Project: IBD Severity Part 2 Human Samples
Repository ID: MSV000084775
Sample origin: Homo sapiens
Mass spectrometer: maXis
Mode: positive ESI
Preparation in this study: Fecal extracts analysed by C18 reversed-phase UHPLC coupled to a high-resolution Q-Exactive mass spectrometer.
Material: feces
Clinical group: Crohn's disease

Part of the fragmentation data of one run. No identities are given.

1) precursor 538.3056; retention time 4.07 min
[64.9781,47.5] / [89.0586,61.7] / [288.9143,50.0] / [491.9813,48.3] /
[535.2674,55.0] / [535.7895,65.8] / [536.3061,100.0]

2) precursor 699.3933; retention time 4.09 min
[87.0459,33.7] / [89.0589,50.5] / [133.0853,73.5] / [177.1155,15.5] /
[212.1739,16.3] / [239.1511,17.1] / [261.1354,20.0] / [261.2185,15.5] /
[371.2243,19.8] / [644.0114,39.6] / [696.3737,88.2] / [696.8789,100.0] /
[697.3760,28.1]

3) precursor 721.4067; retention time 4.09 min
[133.0858,80.9] / [177.1144,68.2] / [229.1102,33.2] / [287.0587,26.8] /
[375.2011,37.7] / [718.3839,78.6] / [718.8854,100.0] / [719.3880,48.2]

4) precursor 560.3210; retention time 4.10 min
[171.1115,82.8] / [288.9270,86.2] / [343.1690,79.3] / [418.1195,73.6] /
[442.7454,75.9] / [467.4896,71.3] / [557.3152,86.2] / [557.7983,84.0] /
[558.2946,100.0]

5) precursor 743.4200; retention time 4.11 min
[89.0596,39.6] / [133.0862,29.7] / [177.1099,52.1] / [622.0216,32.8] /
[644.0069,100.0] / [740.3921,60.4] / [740.9094,80.8]

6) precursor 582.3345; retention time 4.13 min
[133.0787,86.5] / [213.1267,51.3] / [215.1384,100.0] / [226.1251,56.7] /
[303.1699,90.1] / [510.8667,72.0] / [533.9525,52.2]

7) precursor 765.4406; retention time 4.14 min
[116.0678,58.0] / [133.0850,65.2] / [157.0821,43.5] / [177.1130,44.9] /
[195.1223,42.0] / [351.2140,41.3] / [403.9893,49.3] / [622.0139,47.1] /
[644.0081,87.0] / [762.3942,60.9] / [762.9183,100.0] / [763.4185,69.6]

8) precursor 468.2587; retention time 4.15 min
[156.0759,4.3] / [271.1426,5.8] / [283.1492,4.0] / [285.1595,19.6] /
[286.1700,7.5] / [343.1636,12.9] / [344.1732,100.0] / [345.1757,20.5] /
[468.2517,12.6]

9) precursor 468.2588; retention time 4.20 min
[225.1386,4.7] / [271.1435,7.0] / [285.1616,35.0] / [286.1626,7.6] /
[343.1652,26.0] / [344.1722,100.0] / [345.1765,30.4] / [346.1768,4.1]

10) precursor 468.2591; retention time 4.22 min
[271.1416,7.3] / [285.1615,33.6] / [286.1638,5.9] / [343.1652,15.0] /
[344.1732,100.0] / [345.1778,38.3]

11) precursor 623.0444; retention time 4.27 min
[269.9405,5.8] / [289.9422,7.0] / [331.9521,10.6] / [351.9591,7.3] /
[393.9724,18.5] / [413.9777,18.4] / [415.9732,17.2] / [455.9886,21.7] /
[475.9922,27.1] / [477.9890,38.7] / [478.9796,6.4] / [540.0050,100.0] /
[541.0103,14.0] / [558.0184,38.8]

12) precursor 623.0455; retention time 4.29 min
[125.9903,5.1] / [331.9544,13.0] / [351.9630,6.3] / [353.9583,6.3] /
[393.9711,25.6] / [413.9758,11.5] / [415.9732,16.4] / [455.9853,17.2] /
[475.9948,20.0] / [477.9921,37.1] / [540.0070,100.0] / [541.0101,15.9] /
[558.0176,34.2] / [559.0244,6.0]

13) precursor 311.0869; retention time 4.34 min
[65.0395,11.7] / [92.0489,27.3] / [108.0440,62.1] / [124.0511,6.3] /
[127.0505,7.3] / [141.0513,13.0] / [154.0609,17.8] / [155.0705,9.5] /
[156.0122,30.5] / [156.0763,100.0] / [157.0816,7.8] / [173.0587,14.9] /
[218.0264,6.8] / [230.0823,5.8]

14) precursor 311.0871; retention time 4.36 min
[65.0386,6.5] / [92.0494,48.6] / [108.0445,77.0] / [109.0472,5.4] /
[127.0508,6.7] / [141.0539,11.6] / [154.0606,20.7] / [155.0679,5.4] /
[156.0113,21.0] / [156.0766,100.0] / [157.0807,8.9] / [173.0591,13.9] /
[218.0233,5.8] / [245.1040,8.2]

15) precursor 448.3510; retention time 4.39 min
[100.0760,5.1] / [128.0707,12.2] / [273.2221,4.4] / [430.3326,100.0] /
[431.3359,34.0] / [432.3339,5.5]

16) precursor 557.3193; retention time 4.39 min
[89.0581,56.3] / [133.0864,100.0] / [144.0765,74.6] / [288.9207,70.4] /
[522.2180,45.1] / [555.6290,61.9]

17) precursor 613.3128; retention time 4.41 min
[202.0878,7.7] / [313.1526,9.1] / [321.1620,9.2] / [325.1558,17.0] /
[343.1701,6.5] / [365.1485,100.0] / [366.1541,30.8] / [446.2373,6.8] /
[489.2217,5.1] / [490.2319,32.1] / [491.2346,4.1] / [591.3121,4.0]

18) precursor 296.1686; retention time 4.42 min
[96.0807,21.9] / [110.0600,49.5] / [124.0752,100.0] / [125.0826,73.8] /
[126.0968,8.6] / [136.0764,17.5] / [164.0702,36.9] / [180.1025,8.3] /
[211.1227,16.5] / [271.1449,18.4] / [283.1480,17.6] / [284.1518,8.4] /
[285.1583,46.2] / [286.1628,8.8]

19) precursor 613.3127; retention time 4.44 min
[202.0834,5.2] / [313.1542,9.1] / [321.1562,9.9] / [325.1512,13.5] /
[343.1665,18.6] / [365.1467,100.0] / [366.1496,25.3] / [446.2404,4.1] /
[489.2160,4.7] / [490.2314,30.8] / [491.2380,6.5] / [506.1909,5.2]

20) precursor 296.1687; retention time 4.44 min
[96.0817,12.8] / [110.0597,37.0] / [124.0752,100.0] / [125.0821,50.2] /
[164.0705,32.8] / [180.1006,13.5] / [211.1227,14.8] / [212.1262,9.5] /
[225.1383,17.9] / [271.1474,10.2] / [272.1469,8.9] / [283.1428,20.2] /
[284.1483,9.0] / [285.1599,46.5]

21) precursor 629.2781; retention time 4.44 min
[343.1622,33.5] / [381.1091,26.8] / [382.1200,10.0] / [399.1236,53.8] /
[400.1277,27.2] / [401.1409,15.6] / [462.2151,10.9] / [506.1962,100.0] /
[507.1952,30.0] / [508.1989,10.7] / [524.2121,43.1] / [591.3098,10.7] /
[622.0217,13.4] / [623.0312,12.2]

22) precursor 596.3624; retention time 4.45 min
[343.1657,44.1] / [344.1689,100.0] / [345.1747,98.1] / [346.1793,15.7] /
[467.2390,6.9] / [468.2440,14.3] / [469.2486,9.4] / [470.2656,72.2] /
[471.2678,18.3] / [593.3254,24.8] / [594.3289,6.1]

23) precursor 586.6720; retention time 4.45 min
[343.1653,100.0] / [344.1701,5.5] / [465.2256,4.5] / [466.2337,13.3] /
[467.2415,15.7]

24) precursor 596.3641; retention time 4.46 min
[166.0877,4.9] / [343.1657,47.1] / [344.1690,78.6] / [345.1748,100.0] /
[346.1805,16.3] / [467.2338,4.8] / [468.2448,10.1] / [469.2482,8.2] /
[470.2655,82.8] / [471.2676,26.6] / [472.2744,5.4] / [593.3252,17.9] /
[594.3260,4.1]

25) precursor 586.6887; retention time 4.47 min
[343.1660,100.0] / [344.1681,13.1] / [464.2171,9.1] / [465.2259,11.7] /
[466.2316,11.0] / [467.2409,16.0]

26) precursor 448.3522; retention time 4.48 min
[128.0706,19.3] / [430.3309,100.0] / [431.3341,29.9]

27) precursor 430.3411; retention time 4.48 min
[82.0632,27.2] / [90.9748,15.6] / [109.1020,21.1] / [128.0699,100.0] /
[130.0744,30.3] / [140.1076,30.9] / [156.1055,15.8] / [161.1330,48.0] /
[166.0893,23.0] / [185.1329,19.3] / [255.2051,25.6] / [273.2186,42.2] /
[314.3672,15.3]

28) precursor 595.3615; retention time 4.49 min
[304.2390,4.0] / [316.1193,5.3] / [343.1650,100.0] / [344.1680,95.0] /
[345.1717,22.1] / [346.1777,7.2] / [466.2288,7.2] / [467.2339,7.7] /
[468.2399,13.1] / [469.2613,4.1] / [470.2646,8.5] / [592.3246,13.9] /
[593.3231,13.6]

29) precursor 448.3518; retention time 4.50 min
[100.0759,5.3] / [128.0702,39.3] / [161.1323,4.7] / [255.2119,5.2] /
[273.2218,5.2] / [430.3318,100.0] / [431.3352,36.2] / [432.3387,6.9]

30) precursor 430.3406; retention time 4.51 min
[84.9580,18.8] / [100.0747,40.1] / [107.0849,23.4] / [121.1003,17.4] /
[128.0715,100.0] / [139.0780,15.8] / [156.1050,31.9] / [159.1154,27.3] /
[161.1314,17.7] / [185.1327,16.1] / [255.2109,48.2]

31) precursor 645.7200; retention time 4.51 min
[89.0582,7.9] / [133.0855,19.6] / [144.0751,6.1] / [146.0920,7.0] /
[166.0915,4.4] / [177.1138,14.7] / [212.1318,4.7] / [221.1389,6.3] /
[643.9250,5.0] / [644.0098,100.0]

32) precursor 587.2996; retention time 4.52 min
[110.0706,4.2] / [343.1665,100.0] / [344.1673,18.1] / [392.1943,5.0] /
[464.2211,19.0] / [465.2255,8.1] / [466.2307,6.8]

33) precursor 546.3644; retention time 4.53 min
[110.0711,44.9] / [112.0900,8.0] / [156.0768,100.0] / [157.0829,8.4] /
[337.2512,24.0] / [464.3302,10.5] / [492.3221,40.5] / [493.3221,13.1] /
[510.3301,38.6] / [511.3379,38.3] / [528.3403,39.0] / [529.3461,11.5] /
[530.3588,7.5] / [546.3566,89.6]

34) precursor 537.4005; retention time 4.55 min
[84.0801,31.4] / [129.1016,22.4] / [130.0849,30.1] / [147.1140,26.1] /
[337.2555,31.2] / [429.2345,24.8] / [447.2418,17.0] / [465.2537,22.8] /
[483.3592,100.0] / [484.3582,26.4] / [501.3687,58.1] / [502.3692,26.3] /
[519.3786,26.2] / [520.3846,19.0]

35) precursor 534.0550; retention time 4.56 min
[89.0590,36.8] / [188.1048,14.8] / [447.2412,22.8] / [465.2470,14.8] /
[483.2636,47.1] / [483.3617,46.9] / [484.2732,18.4] / [501.3728,48.8] /
[511.2552,100.0] / [512.2612,16.8] / [519.3860,31.5] / [532.2934,17.0] /
[532.5380,15.3] / [534.0494,28.7]

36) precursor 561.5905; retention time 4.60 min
[89.0606,92.6] / [102.0671,59.4] / [124.0806,18.9] / [133.0859,100.0] /
[144.0770,31.8] / [146.0930,54.8] / [166.0906,27.6] / [177.1136,76.0] /
[210.1172,20.4] / [232.1319,32.9] / [254.1398,27.2] / [255.1778,25.7] /
[298.1628,24.6] / [393.2115,20.6]

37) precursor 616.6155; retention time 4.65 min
[80.0550,29.7] / [89.0604,89.4] / [124.0794,60.4] / [133.0849,100.0] /
[134.0877,30.7] / [144.0758,46.6] / [146.0914,29.9] / [166.0912,36.2] /
[177.1114,98.1] / [190.1221,32.2] / [199.1254,37.3] / [221.1389,61.0] /
[232.1304,39.2] / [587.2806,43.2]

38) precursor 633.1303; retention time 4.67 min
[89.0591,59.1] / [102.0680,32.3] / [124.0803,31.6] / [133.0855,100.0] /
[144.0756,23.3] / [166.0922,20.5] / [175.0938,12.5] / [177.1112,54.0] /
[188.1024,16.0] / [199.1280,15.3] / [221.1411,18.5] / [232.1307,11.2] /
[254.1388,9.5] / [265.1602,10.1]

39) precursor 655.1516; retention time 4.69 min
[80.0547,14.6] / [87.0435,15.6] / [89.0585,47.8] / [102.0681,37.0] /
[124.0805,39.2] / [133.0856,100.0] / [144.0770,12.7] / [146.0931,20.9] /
[155.0986,23.2] / [166.0894,15.4] / [177.1127,77.0] / [188.1017,9.7] /
[199.1248,13.4] / [221.1379,18.6]

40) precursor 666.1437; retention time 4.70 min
[89.0593,69.9] / [102.0672,32.0] / [124.0806,27.2] / [131.0677,19.5] /
[133.0857,100.0] / [144.0765,27.7] / [146.0926,30.1] / [155.0995,39.1] /
[166.0898,27.2] / [177.1128,55.3] / [188.1022,28.1] / [199.1232,17.7] /
[221.1398,38.4] / [254.1404,18.4]

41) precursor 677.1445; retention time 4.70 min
[89.0593,42.2] / [102.0655,11.2] / [124.0806,26.8] / [133.0856,100.0] /
[144.0765,21.1] / [146.0937,12.0] / [155.1006,17.0] / [166.0904,36.2] /
[177.1121,57.8] / [188.1029,37.3] / [199.1259,15.4] / [210.1170,10.2] /
[221.1369,23.1] / [232.1305,14.7]

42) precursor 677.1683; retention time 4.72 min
[87.0425,10.7] / [89.0595,49.9] / [117.0915,14.2] / [124.0805,36.0] /
[131.0719,11.1] / [133.0866,100.0] / [144.0753,18.6] / [146.0940,24.7] /
[166.0912,10.9] / [168.1092,11.6] / [177.1120,72.1] / [188.1001,14.3] /
[199.1270,12.4] / [221.1376,16.9]

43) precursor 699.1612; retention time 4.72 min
[89.0598,40.0] / [102.0667,17.9] / [124.0815,28.2] / [133.0857,100.0] /
[146.0929,22.1] / [155.0984,10.6] / [166.0904,15.8] / [175.0964,12.7] /
[177.1123,55.4] / [188.1032,13.8] / [199.1255,10.0] / [210.1156,13.2] /
[221.1380,25.1] / [265.1614,11.2]

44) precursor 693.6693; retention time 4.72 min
[89.0597,28.3] / [102.0667,21.1] / [124.0799,13.5] / [133.0865,100.0] /
[144.0779,22.9] / [146.0945,13.4] / [155.0974,24.6] / [166.0895,36.6] /
[177.1117,59.2] / [188.1015,15.5] / [210.1174,16.0] / [221.1368,20.5] /
[232.1281,18.2] / [276.1530,11.1]

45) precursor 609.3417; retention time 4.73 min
[124.0773,6.1] / [180.1023,100.0] / [181.1031,9.1] / [233.0783,5.0] /
[301.1493,7.9] / [303.1722,53.4] / [304.1706,12.6] / [317.1469,8.6] /
[484.2529,6.6] / [529.1902,4.2]

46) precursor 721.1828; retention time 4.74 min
[87.0453,15.9] / [89.0592,54.1] / [102.0676,20.8] / [124.0798,13.6] /
[133.0859,100.0] / [144.0766,15.0] / [146.0935,25.6] / [155.0998,15.5] /
[166.0899,22.9] / [177.1114,48.1] / [188.1034,21.6] / [199.1251,15.9] /
[210.1175,17.4] / [221.1364,21.4]

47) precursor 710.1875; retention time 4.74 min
[87.0444,14.2] / [89.0594,45.8] / [102.0680,22.8] / [124.0814,25.7] /
[133.0855,100.0] / [144.0774,28.4] / [146.0930,22.5] / [155.0988,30.3] /
[168.1089,11.9] / [177.1130,70.3] / [188.1029,19.8] / [190.1164,11.3] /
[199.1254,18.3] / [221.1381,19.6]

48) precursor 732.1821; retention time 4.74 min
[89.0593,47.3] / [124.0804,27.8] / [133.0861,100.0] / [144.0775,22.9] /
[146.0928,15.1] / [166.0903,26.9] / [177.1113,34.9] / [188.1039,29.9] /
[199.1236,17.1] / [221.1192,13.9] / [221.1381,22.0] / [232.1295,25.1] /
[254.1459,12.3] / [276.1544,13.8]

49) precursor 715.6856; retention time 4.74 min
[87.0440,18.4] / [89.0603,65.9] / [124.0807,28.0] / [131.0691,17.9] /
[133.0855,100.0] / [144.0766,30.5] / [155.0987,18.2] / [166.0878,21.3] /
[168.1062,30.4] / [177.1105,65.3] / [188.1037,17.8] / [199.1214,19.9] /
[210.1163,22.5] / [221.1396,38.3]

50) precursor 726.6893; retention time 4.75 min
[89.0598,44.1] / [117.0921,22.8] / [124.0798,35.4] / [133.0861,100.0] /
[144.0775,27.9] / [146.0920,21.3] / [155.0989,17.6] / [166.0887,20.1] /
[168.1054,18.4] / [177.1114,73.5] / [188.1037,33.0] / [210.1170,34.8] /
[221.1389,26.0] / [232.1295,23.1]

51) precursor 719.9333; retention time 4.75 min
[87.0445,13.9] / [89.0588,36.8] / [102.0674,15.9] / [124.0805,32.8] /
[131.0708,9.0] / [133.0854,100.0] / [146.0941,11.1] / [155.0980,15.4] /
[168.1074,15.0] / [177.1126,33.4] / [188.1029,9.7] / [221.1385,21.5] /
[243.1498,8.3] / [265.1681,8.2]

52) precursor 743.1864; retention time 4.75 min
[89.0591,40.7] / [102.0668,19.0] / [117.0912,19.1] / [124.0799,33.4] /
[133.0856,100.0] / [144.0771,27.8] / [146.0940,30.9] / [155.0989,26.9] /
[166.0896,19.9] / [177.1118,88.5] / [199.1257,32.6] / [210.1167,25.4] /
[221.1370,23.8] / [265.1619,18.7]

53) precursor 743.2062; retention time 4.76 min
[89.0595,45.4] / [102.0676,15.4] / [124.0803,37.0] / [133.0858,100.0] /
[146.0935,20.9] / [155.0988,21.4] / [166.0883,12.9] / [168.1067,12.6] /
[177.1124,66.4] / [188.1027,11.5] / [199.1254,15.6] / [221.1378,21.0] /
[243.1503,10.6] / [265.1670,12.6]

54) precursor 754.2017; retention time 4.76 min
[87.0445,13.4] / [89.0599,35.2] / [102.0679,22.5] / [124.0816,16.1] /
[133.0866,100.0] / [146.0931,16.4] / [155.0986,20.0] / [166.0910,24.6] /
[168.1080,14.0] / [177.1122,71.5] / [199.1269,18.1] / [221.1395,27.4] /
[232.1269,13.2] / [254.1435,11.4]

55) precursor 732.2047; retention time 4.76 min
[89.0594,47.6] / [102.0672,38.7] / [124.0838,16.6] / [133.0850,100.0] /
[146.0938,21.3] / [155.0992,15.6] / [166.0897,23.8] / [168.1054,15.4] /
[177.1132,71.2] / [188.1025,16.9] / [199.1256,23.2] / [221.1387,32.1] /
[243.1536,12.4] / [309.1902,13.2]

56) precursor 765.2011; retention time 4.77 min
[89.0601,44.9] / [124.0796,18.4] / [133.0858,100.0] / [144.0765,31.0] /
[146.0931,18.0] / [155.0997,36.3] / [175.0936,25.8] / [177.1131,54.6] /
[188.1025,16.3] / [199.1248,13.8] / [210.1156,19.2] / [221.1386,34.4] /
[235.7994,14.2] / [265.1600,15.3]

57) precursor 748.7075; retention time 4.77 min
[89.0602,34.2] / [124.0800,24.8] / [129.0535,14.8] / [133.0858,100.0] /
[144.0767,13.7] / [146.0941,11.5] / [155.0980,11.2] / [166.0910,34.4] /
[177.1129,60.3] / [188.1023,16.0] / [199.1236,25.3] / [210.1167,20.3] /
[221.1390,25.9] / [232.1293,12.3]

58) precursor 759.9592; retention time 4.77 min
[89.0600,31.8] / [117.0908,15.2] / [124.0801,24.9] / [133.0857,100.0] /
[144.0779,17.4] / [146.0930,16.2] / [155.1002,26.9] / [166.0909,40.0] /
[177.1118,69.8] / [188.1040,19.8] / [199.1247,13.9] / [210.1180,20.1] /
[221.1351,25.7] / [232.1279,19.5]

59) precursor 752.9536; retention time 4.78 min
[89.0597,65.6] / [102.0675,20.8] / [117.0904,19.0] / [124.0800,34.9] /
[133.0864,100.0] / [144.0766,14.7] / [146.0933,32.2] / [155.0981,30.0] /
[161.1170,14.8] / [168.1078,21.7] / [177.1118,86.9] / [199.1228,19.3] /
[221.1362,31.0] / [265.1634,14.9]

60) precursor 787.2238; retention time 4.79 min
[89.0596,38.0] / [102.0675,14.1] / [117.0909,16.7] / [124.0809,29.9] /
[133.0863,100.0] / [144.0768,16.5] / [155.0992,14.4] / [166.0898,15.5] /
[168.1080,16.6] / [177.1122,71.0] / [188.1034,16.2] / [199.1269,21.7] /
[221.1385,24.6] / [243.1494,17.6]

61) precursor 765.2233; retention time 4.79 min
[87.0426,14.1] / [89.0597,38.7] / [124.0803,31.8] / [133.0858,100.0] /
[144.0779,12.5] / [146.0949,35.5] / [155.0987,19.3] / [166.0900,9.2] /
[177.1111,64.2] / [178.1149,12.6] / [188.1021,18.7] / [199.1259,12.6] /
[210.1144,9.9] / [221.1390,35.6]

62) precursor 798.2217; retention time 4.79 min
[89.0594,35.6] / [102.0672,13.7] / [124.0801,21.6] / [133.0861,100.0] /
[134.0892,16.7] / [144.0760,15.7] / [146.0945,18.0] / [155.0989,22.8] /
[166.0892,24.3] / [177.1129,66.7] / [188.1025,14.7] / [199.1260,26.9] /
[221.1396,21.1] / [232.1307,12.1]

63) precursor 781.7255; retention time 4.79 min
[80.0553,11.5] / [89.0594,42.1] / [102.0673,12.3] / [124.0809,14.3] /
[133.0862,100.0] / [144.0765,15.1] / [146.0958,22.4] / [155.0970,13.9] /
[177.1119,68.4] / [188.1048,43.6] / [199.1267,15.8] / [210.1159,21.1] /
[221.1373,19.1] / [265.1668,16.5]

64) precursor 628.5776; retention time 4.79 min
[80.0543,11.3] / [89.0596,50.5] / [102.0677,30.4] / [124.0808,40.9] /
[133.0858,100.0] / [144.0768,18.2] / [146.0935,26.1] / [155.0983,17.2] /
[166.0896,17.3] / [168.1064,11.3] / [177.1118,57.2] / [188.1032,17.1] /
[199.1240,8.7] / [221.1378,16.7]

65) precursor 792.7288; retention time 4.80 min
[87.0450,17.1] / [89.0598,66.1] / [124.0810,34.9] / [131.0693,16.1] /
[133.0860,100.0] / [144.0787,25.9] / [155.1010,21.6] / [166.0898,31.8] /
[177.1119,63.7] / [188.1049,27.7] / [199.1264,27.9] / [210.1148,16.4] /
[221.1377,48.4] / [265.1608,23.8]

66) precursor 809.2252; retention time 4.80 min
[89.0596,40.0] / [102.0674,27.3] / [124.0805,30.5] / [133.0863,100.0] /
[144.0781,20.1] / [146.0935,21.4] / [155.0992,30.2] / [166.0912,22.9] /
[168.1088,20.8] / [177.1124,92.6] / [188.1026,20.3] / [199.1249,30.3] /
[210.1155,17.4] / [221.1386,42.7]

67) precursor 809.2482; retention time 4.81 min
[89.0595,56.6] / [102.0670,21.9] / [124.0807,27.4] / [131.0706,14.4] /
[133.0855,100.0] / [146.0939,26.6] / [161.1164,14.6] / [177.1118,94.7] /
[190.1192,15.2] / [199.1257,22.4] / [210.1152,19.8] / [221.1384,38.2] /
[265.1654,26.9] / [309.1934,17.2]

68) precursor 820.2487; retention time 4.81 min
[89.0593,38.2] / [102.0672,21.1] / [124.0799,25.3] / [133.0851,100.0] /
[146.0934,30.9] / [155.0992,22.3] / [166.0901,15.4] / [175.0960,14.6] /
[177.1118,90.6] / [190.1204,14.6] / [199.1244,24.4] / [221.1373,40.2] /
[243.1503,22.0] / [265.1624,19.1]

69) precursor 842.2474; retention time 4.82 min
[89.0596,26.0] / [117.0907,18.4] / [124.0787,27.4] / [133.0859,100.0] /
[146.0937,23.6] / [155.0987,31.1] / [175.0936,17.0] / [177.1121,79.8] /
[188.1024,19.0] / [199.1242,28.8] / [210.1139,26.3] / [221.1379,27.4] /
[232.1292,19.2] / [243.1513,16.9]

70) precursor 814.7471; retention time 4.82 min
[89.0602,31.5] / [124.0793,20.9] / [133.0857,100.0] / [144.0746,16.3] /
[146.0913,20.2] / [155.0969,33.0] / [166.0898,22.0] / [177.1118,45.7] /
[188.1037,17.5] / [190.1210,17.2] / [199.1254,23.2] / [221.1359,38.5] /
[355.2623,21.4] / [373.2708,24.0]

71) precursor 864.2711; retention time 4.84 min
[89.0596,36.4] / [124.0809,17.8] / [133.0854,100.0] / [144.0765,12.6] /
[146.0941,24.3] / [155.0978,11.7] / [166.0923,11.9] / [168.1058,12.8] /
[177.1117,82.7] / [190.1216,17.6] / [199.1236,15.7] / [221.1396,43.5] /
[232.1277,12.2] / [265.1631,21.9]

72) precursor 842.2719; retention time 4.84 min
[89.0606,12.5] / [124.0803,11.3] / [133.0847,34.5] / [146.0925,6.2] /
[155.0987,8.5] / [168.1059,13.0] / [177.1128,21.4] / [221.1399,9.8] /
[243.1501,7.4] / [309.1904,6.4] / [431.2758,100.0] / [432.2836,20.9] /
[433.2825,7.7] / [839.5526,6.6]

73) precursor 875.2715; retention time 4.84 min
[87.0440,27.5] / [89.0591,42.7] / [117.0902,21.1] / [131.0720,13.7] /
[133.0855,100.0] / [146.0933,24.5] / [175.0957,19.4] / [177.1107,81.1] /
[188.1043,13.8] / [190.1193,15.7] / [199.1235,26.0] / [221.1381,53.6] /
[254.1442,16.1] / [265.1648,20.7]

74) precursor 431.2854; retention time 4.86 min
[414.3336,14.7] / [429.2585,100.0] / [429.3360,4.6]

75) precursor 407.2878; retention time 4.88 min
[105.0675,49.2] / [107.0838,45.0] / [133.0987,38.5] / [145.0992,57.3] /
[147.1148,49.0] / [157.0984,48.8] / [185.1307,46.8] / [197.1286,49.4] /
[199.1455,71.0] / [213.1603,100.0] / [307.2386,72.7] / [325.2482,89.6] /
[353.2409,88.7] / [371.2541,49.1]

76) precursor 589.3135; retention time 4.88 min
[80.0534,28.9] / [89.0579,53.4] / [102.0657,29.4] / [133.0833,52.4] /
[144.0735,15.8] / [177.1097,25.1] / [343.1591,36.5] / [346.1849,17.7] /
[348.2065,17.7] / [406.2067,15.8] / [421.2287,29.6] / [464.2115,97.3] /
[465.2166,100.0] / [466.2232,40.0]

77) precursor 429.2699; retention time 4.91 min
[123.0820,29.1] / [175.1097,29.3] / [197.1270,35.7] / [211.1463,26.2] /
[223.1478,28.3] / [227.1446,23.0] / [255.1704,27.4] / [335.2344,46.0] /
[336.2386,23.8] / [353.2427,80.0] / [371.2570,57.4] / [372.2581,29.5] /
[409.2027,27.2] / [427.2083,100.0]

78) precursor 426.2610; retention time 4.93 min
[227.1399,10.6] / [261.1841,11.3] / [317.2235,14.7] / [335.2346,45.5] /
[336.2393,10.9] / [353.2436,100.0] / [354.2472,22.4] / [355.2563,12.4] /
[371.2548,94.8] / [372.2598,22.9] / [373.2720,11.9] / [389.2626,39.6] /
[390.2705,13.9] / [409.1988,12.5]

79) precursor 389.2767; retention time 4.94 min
[93.0703,54.2] / [95.0850,56.7] / [105.0699,58.2] / [107.0857,81.6] /
[119.0853,79.0] / [133.1003,66.9] / [145.1009,63.4] / [157.1010,55.8] /
[159.1160,72.5] / [185.1318,54.8] / [199.1483,65.7] / [227.1454,58.0] /
[335.2397,57.6] / [353.2493,100.0]

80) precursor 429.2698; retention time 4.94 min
[109.1014,6.4] / [160.1181,5.7] / [180.1016,5.4] / [427.2423,100.0]

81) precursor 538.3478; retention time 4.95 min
[130.0491,23.2] / [133.0872,10.7] / [148.0598,60.7] / [209.1343,30.7] /
[213.1645,12.8] / [227.1423,17.0] / [227.1817,12.3] / [230.1027,11.3] /
[243.1758,11.9] / [319.2409,38.3] / [337.2530,100.0] / [338.2549,11.9] /
[484.3045,71.2] / [485.3080,22.3]

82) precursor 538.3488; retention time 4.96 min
[73.0295,12.2] / [130.0496,40.3] / [148.0609,85.6] / [199.1496,13.8] /
[209.1318,18.7] / [213.1637,26.7] / [227.1446,22.7] / [230.1036,22.4] /
[319.2422,34.8] / [320.2450,12.2] / [337.2521,100.0] / [338.2599,32.7] /
[484.3050,87.5] / [485.3095,20.1]

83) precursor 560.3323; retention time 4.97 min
[58.0412,44.1] / [73.0279,30.7] / [80.0546,28.0] / [89.0604,100.0] /
[102.0690,46.1] / [133.0828,45.7] / [144.0781,47.6] / [146.0980,27.2] /
[177.1138,53.9] / [219.1125,29.1] / [413.2688,98.1] / [447.9470,37.0] /
[481.2669,44.9] / [542.2967,66.1]

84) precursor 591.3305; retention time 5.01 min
[80.0548,7.0] / [124.0770,7.5] / [133.0858,25.2] / [177.1108,8.3] /
[343.1635,100.0] / [344.1674,31.6] / [395.2271,12.0] / [411.2216,6.4] /
[431.2424,6.2] / [466.2352,21.9] / [495.1904,7.0] / [511.2060,13.2] /
[529.2070,9.1] / [591.3282,13.2]

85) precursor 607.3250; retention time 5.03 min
[133.0859,6.2] / [148.0768,32.5] / [149.0786,6.2] / [166.0866,100.0] /
[177.1113,8.6] / [180.1018,29.3] / [273.1599,9.3] / [287.1375,10.3] /
[291.1709,50.8] / [301.1541,11.0] / [303.1713,15.4] / [319.1660,11.1] /
[482.2260,13.1] / [484.2419,10.4]

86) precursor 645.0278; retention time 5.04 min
[89.0600,72.2] / [115.0762,30.4] / [124.0841,59.9] / [133.0872,61.6] /
[144.0755,56.5] / [166.0885,29.1] / [177.1112,100.0] / [290.9664,29.1] /
[304.9040,24.1] / [309.1746,24.5]

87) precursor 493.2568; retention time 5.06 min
[393.2120,21.0] / [411.2209,48.3] / [412.2241,17.7] / [417.2369,8.0] /
[429.2324,76.5] / [430.2345,18.0] / [431.2386,11.2] / [447.2414,100.0] /
[448.2477,30.5] / [465.2525,91.0] / [466.2573,27.1] / [483.2603,82.6] /
[484.2646,19.6] / [485.2730,6.6]

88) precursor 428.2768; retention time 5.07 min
[145.0999,5.8] / [161.1306,9.3] / [245.1545,6.3] / [247.1699,12.6] /
[259.1692,4.8] / [261.1834,4.3] / [337.2545,8.0] / [355.2627,100.0] /
[356.2656,22.0] / [373.2733,53.8] / [374.2764,15.4] / [410.7615,4.6] /
[411.2219,16.7] / [412.2310,4.3]

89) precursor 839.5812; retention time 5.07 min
[373.2747,4.8] / [431.2773,100.0] / [432.2807,28.2] / [449.2885,12.0]

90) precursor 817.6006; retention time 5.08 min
[337.2516,8.5] / [355.2630,77.6] / [356.2670,21.1] / [373.2745,100.0] /
[374.2772,26.2] / [375.2828,5.2]

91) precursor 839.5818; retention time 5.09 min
[373.2745,4.1] / [431.2769,100.0] / [432.2795,32.7] / [433.2841,5.3] /
[449.2879,12.7]
